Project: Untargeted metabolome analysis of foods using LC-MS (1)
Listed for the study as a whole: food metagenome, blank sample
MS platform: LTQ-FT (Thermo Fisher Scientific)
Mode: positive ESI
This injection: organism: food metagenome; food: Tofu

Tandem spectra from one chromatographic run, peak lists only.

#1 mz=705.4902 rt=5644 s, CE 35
302.272	4
337.275	4
352.746	12
353.403	45
409.372	100
410.479	7
425.310	3
463.773	4
529.860	3
547.484	4
564.761	9
590.917	3
601.229	4
605.006	6
605.681	15
607.593	4
645.808	5
686.883	8
687.643	14
688.979	6

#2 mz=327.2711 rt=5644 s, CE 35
214.175	4
228.147	8
249.206	3
250.254	6
279.109	5
282.142	3
292.232	4
297.066	16
310.188	100
311.200	4

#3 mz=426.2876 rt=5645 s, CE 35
224.974	7
237.276	8
243.225	3
244.113	7
253.193	3
281.208	10
288.131	4
325.248	5
332.135	7
338.072	10
344.811	3
352.314	9
357.324	25
372.954	6
374.993	4
381.369	4
389.355	7
389.982	4
391.229	9
396.244	17
398.314	5
401.948	5
408.007	100
409.257	21

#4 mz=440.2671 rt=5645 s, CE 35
133.110	4
140.972	10
154.970	4
159.048	5
171.045	10
173.036	4
177.159	3
187.217	11
205.144	8
217.177	3
224.777	3
259.298	4
263.223	5
281.326	3
295.331	7
298.704	7
306.858	5
353.270	7
365.739	4
384.238	4
386.943	8
394.443	23
404.099	4
404.727	4
406.269	3
412.975	5
422.174	100
425.324	4

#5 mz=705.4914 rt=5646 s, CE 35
289.125	12
293.346	5
336.263	6
338.141	5
353.398	100
354.278	8
375.339	16
393.726	5
407.215	10
409.430	88
410.381	11
483.554	5
544.112	9
547.188	10
590.648	7
592.646	6
605.506	9
607.286	6
610.309	9
619.369	7
630.660	6
652.544	7
659.754	7
677.664	8
686.591	19
687.446	42
688.566	18
689.779	5

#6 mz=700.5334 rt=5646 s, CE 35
281.211	17
287.263	12
315.291	22
316.931	15
322.966	13
325.231	10
337.235	18
351.203	23
373.178	24
389.214	28
391.200	14
407.289	50
409.077	9
543.529	18
553.274	13
556.547	19
583.596	15
586.593	13
601.836	23
614.575	25
633.224	10
644.494	10
657.894	34
664.462	18
667.472	19
681.929	38
682.987	100
683.696	30

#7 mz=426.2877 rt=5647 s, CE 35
133.075	6
148.893	14
163.161	5
190.913	5
229.151	6
236.220	5
262.321	4
263.302	4
264.986	12
270.865	12
281.329	12
305.346	3
309.352	4
317.018	4
335.232	11
339.329	4
357.313	12
360.077	5
370.280	5
377.009	12
380.313	13
385.233	4
390.396	25
391.112	7
394.944	9
408.245	100
409.357	14
411.415	3

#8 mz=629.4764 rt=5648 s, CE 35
383.373	5
489.273	8
495.764	5
508.107	4
515.564	16
517.829	5
554.971	3
587.490	3
611.510	100
612.459	20

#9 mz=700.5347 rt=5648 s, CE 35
285.358	5
342.246	5
391.291	10
407.418	15
445.401	11
475.374	5
489.398	6
533.054	8
543.565	5
546.443	8
551.487	5
556.567	5
559.619	7
562.219	5
586.700	11
591.624	6
602.602	20
605.597	6
614.633	6
615.540	12
621.548	8
626.824	6
647.584	7
664.789	9
673.506	7
681.560	25
682.324	28
683.332	100

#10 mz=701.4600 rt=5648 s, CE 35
315.178	36
317.285	52
349.308	35
351.209	57
353.268	23
372.688	17
373.399	71
389.277	18
406.471	34
407.388	22
409.144	61
433.350	28
451.486	33
543.327	31
544.377	17
584.645	16
586.290	22
589.386	20
600.262	32
601.335	35
615.332	31
633.805	17
657.771	33
669.334	57
682.551	36
683.393	89
684.327	100
699.641	18

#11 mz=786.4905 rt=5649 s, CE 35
545.464	9
627.542	16
645.383	10
668.559	100
724.962	3
750.615	12
768.400	33

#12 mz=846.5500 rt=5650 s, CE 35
452.543	6
463.292	5
518.545	4
534.060	3
535.585	13
551.639	4
552.273	7
566.330	4
606.485	17
623.360	5
646.561	40
654.193	3
670.453	3
674.671	5
702.654	5
706.573	28
710.565	6
714.632	13
728.510	46
732.596	7
746.475	100
756.712	7
779.305	14
792.411	9
803.210	5
810.512	24
828.631	97

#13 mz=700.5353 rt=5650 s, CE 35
279.349	6
294.844	8
300.816	7
313.717	5
315.350	10
325.299	5
333.921	6
371.277	25
381.424	6
389.415	16
407.253	13
418.072	8
435.082	9
447.441	8
491.331	5
543.493	13
581.198	13
600.615	8
601.444	18
615.606	18
631.387	13
636.685	6
647.449	6
655.369	17
664.471	12
681.458	14
683.107	100
683.747	19

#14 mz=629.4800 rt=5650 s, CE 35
383.468	4
515.461	10
529.529	5
537.422	5
541.532	3
555.560	5
593.675	4
611.473	100
612.364	8

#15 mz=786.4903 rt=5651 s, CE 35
545.585	4
609.496	7
627.595	10
645.580	6
668.436	100
750.550	32
768.400	52

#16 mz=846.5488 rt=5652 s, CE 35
485.136	5
519.307	4
534.548	8
536.426	3
551.136	6
606.290	44
620.538	3
623.267	7
640.338	9
646.498	33
688.373	19
706.520	20
714.442	12
718.558	6
728.446	31
732.377	7
746.408	49
792.389	7
810.594	8
814.935	4
828.490	100
829.504	3

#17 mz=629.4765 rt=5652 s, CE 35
317.196	3
457.360	3
515.560	13
519.443	4
593.630	6
611.004	14
611.718	100

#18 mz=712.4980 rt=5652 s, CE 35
200.811	34
295.982	30
347.408	15
422.197	46
447.313	33
499.153	73
499.835	57
503.526	51
505.616	27
527.503	71
529.487	38
545.596	27
550.431	46
577.857	20
609.291	40
627.549	100
641.580	21
663.370	15
680.123	55
693.712	27

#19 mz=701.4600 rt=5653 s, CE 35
305.164	15
384.968	47
407.367	100
490.890	33
525.330	61
602.053	65
613.846	44
615.844	26
657.603	90
658.651	16
683.761	59

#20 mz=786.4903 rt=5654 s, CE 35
545.477	8
627.487	18
645.563	11
668.560	100
725.555	4
750.562	22
768.403	49

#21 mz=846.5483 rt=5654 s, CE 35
333.283	3
407.430	10
515.248	4
528.444	7
534.287	7
535.539	10
537.365	5
550.074	5
565.460	7
566.122	8
606.426	32
631.302	5
646.373	65
686.617	11
687.670	9
706.484	49
710.709	14
714.604	17
718.683	8
728.466	48
746.408	97
748.693	7
758.511	4
786.470	11
810.513	54
827.929	31
828.580	100

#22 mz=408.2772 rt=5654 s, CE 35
147.100	7
148.951	10
182.923	5
201.098	4
223.179	3
265.213	3
286.040	7
286.956	11
305.212	3
313.010	11
327.300	15
341.335	49
343.144	6
346.979	4
354.411	5
355.384	8
359.235	33
367.293	17
373.271	14
377.108	6
390.452	100
392.331	10
398.953	14

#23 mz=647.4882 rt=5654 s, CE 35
261.180	6
270.924	6
312.788	7
321.191	6
347.225	6
353.081	6
369.271	4
373.436	3
419.742	7
465.501	8
475.512	4
489.257	9
497.666	18
507.555	8
510.835	6
513.771	5
515.568	3
517.441	7
518.324	8
519.233	9
531.418	10
544.968	8
581.371	5
587.160	3
611.590	18
615.648	6
628.601	3
629.589	100

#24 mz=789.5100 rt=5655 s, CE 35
441.107	4
491.547	4
569.195	5
572.508	5
594.960	7
603.666	5
604.572	9
612.503	5
629.520	4
630.582	14
631.346	4
641.507	6
653.609	9
655.411	21
668.528	8
669.593	20
670.469	34
671.470	37
695.462	17
727.736	7
730.218	5
735.557	14
736.397	4
752.427	30
753.428	53
770.247	27
771.428	100
772.159	4

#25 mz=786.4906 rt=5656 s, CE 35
491.537	5
547.644	6
593.656	4
603.678	4
610.640	4
611.333	20
626.654	8
628.671	12
629.523	13
630.286	5
632.275	9
646.240	7
647.430	10
654.546	23
668.513	14
669.431	63
670.494	69
672.072	7
694.625	14
712.530	10
726.322	4
727.569	13
734.590	6
751.660	12
752.458	42
769.571	47
770.386	100
771.239	6

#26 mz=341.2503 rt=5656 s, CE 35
173.032	5
210.966	5
245.223	3
305.278	8
323.312	100

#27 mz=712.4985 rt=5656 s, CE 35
265.284	9
275.293	10
421.457	14
441.406	18
499.530	12
506.315	18
519.590	11
531.260	10
539.617	10
543.548	16
545.428	11
547.389	11
556.922	10
559.544	38
571.412	8
573.380	16
577.104	19
579.181	16
608.706	46
626.933	14
627.745	24
641.134	9
645.086	100
653.235	14
659.346	13
666.613	18
676.288	18
694.485	23

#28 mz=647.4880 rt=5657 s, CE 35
203.106	12
327.280	22
329.221	5
367.431	17
391.237	3
425.478	5
429.151	8
457.467	5
529.110	5
531.573	8
544.551	5
568.458	5
591.012	7
605.175	5
611.622	11
629.369	100
629.999	13

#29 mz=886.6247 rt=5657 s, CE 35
362.313	8
447.014	10
498.768	11
550.487	16
561.283	21
566.786	19
575.377	29
629.439	14
630.470	100
633.462	15
659.996	32
660.828	21
687.719	56
714.361	96
715.318	12
747.263	19
755.799	21
756.736	8
757.677	15
775.949	28
824.948	15
826.323	8
827.701	35
857.248	22
866.035	79
868.415	60

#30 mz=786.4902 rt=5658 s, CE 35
294.915	5
351.299	4
506.268	4
546.564	4
603.388	8
611.045	9
614.729	4
629.079	6
629.688	16
632.292	11
647.336	11
654.439	14
655.596	3
668.482	7
669.457	27
670.541	41
672.448	6
684.267	3
694.533	10
699.583	4
709.578	4
712.338	10
726.407	4
734.439	6
752.429	73
769.627	22
770.396	100
771.546	8
